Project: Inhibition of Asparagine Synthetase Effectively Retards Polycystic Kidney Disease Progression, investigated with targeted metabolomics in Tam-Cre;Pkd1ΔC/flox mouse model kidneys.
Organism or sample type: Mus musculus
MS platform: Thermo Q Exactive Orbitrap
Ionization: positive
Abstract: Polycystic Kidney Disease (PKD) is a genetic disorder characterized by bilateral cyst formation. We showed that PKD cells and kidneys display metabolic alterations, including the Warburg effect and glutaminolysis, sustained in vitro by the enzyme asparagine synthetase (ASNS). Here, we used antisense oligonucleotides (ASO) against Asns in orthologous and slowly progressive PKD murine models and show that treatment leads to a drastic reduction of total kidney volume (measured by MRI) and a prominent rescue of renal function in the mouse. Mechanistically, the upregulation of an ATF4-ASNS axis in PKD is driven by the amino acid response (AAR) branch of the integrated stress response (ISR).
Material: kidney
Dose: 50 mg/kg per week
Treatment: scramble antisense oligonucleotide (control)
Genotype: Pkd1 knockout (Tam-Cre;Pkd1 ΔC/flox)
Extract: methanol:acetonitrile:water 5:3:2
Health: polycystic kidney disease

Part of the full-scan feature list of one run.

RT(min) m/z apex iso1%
2.37 160.074 1.8e5 -
2.37 72.081 1.5e5 -
2.37 179.129 9.7e4 -
2.37 189.113 8.6e4 -
2.37 177.077 7.7e4 -
2.37 195.123 5.8e4 -
2.37 407.756 5.7e4 -
2.37 114.103 5.5e4 -
2.38 380.337 1.0e6 26
2.38 597.340 9.4e5 31
2.38 604.442 6.4e5 34
2.38 336.311 4.9e5 18
2.38 559.384 4.2e5 -
2.38 373.235 1.4e5 -
2.38 329.209 1.3e5 -
2.38 657.447 1.1e5 -
2.38 658.765 1.0e5 93
2.38 673.440 8.8e4 117
2.38 480.328 6.3e4 -
2.38 270.316 5.5e4 -
2.38 560.416 1.0e6 32
2.38 553.314 8.7e5 30
2.38 182.985 7.3e5 8
2.38 515.358 5.3e5 -
2.38 324.199 2.8e5 -
2.38 753.563 2.7e5 -
2.38 100.040 2.0e5 -
2.38 527.403 2.0e5 45
2.38 247.227 1.8e5 -
2.38 514.374 1.7e5 -
2.38 414.358 1.7e5 -
2.38 529.880 1.3e5 -
2.38 629.414 1.1e5 86
2.38 644.089 1.0e5 95
2.38 794.062 9.9e4 -
2.38 642.437 8.4e4 -
2.38 159.969 7.9e4 -
2.38 467.102 6.6e4 -
2.38 777.562 6.0e4 -
2.38 141.066 5.8e4 -
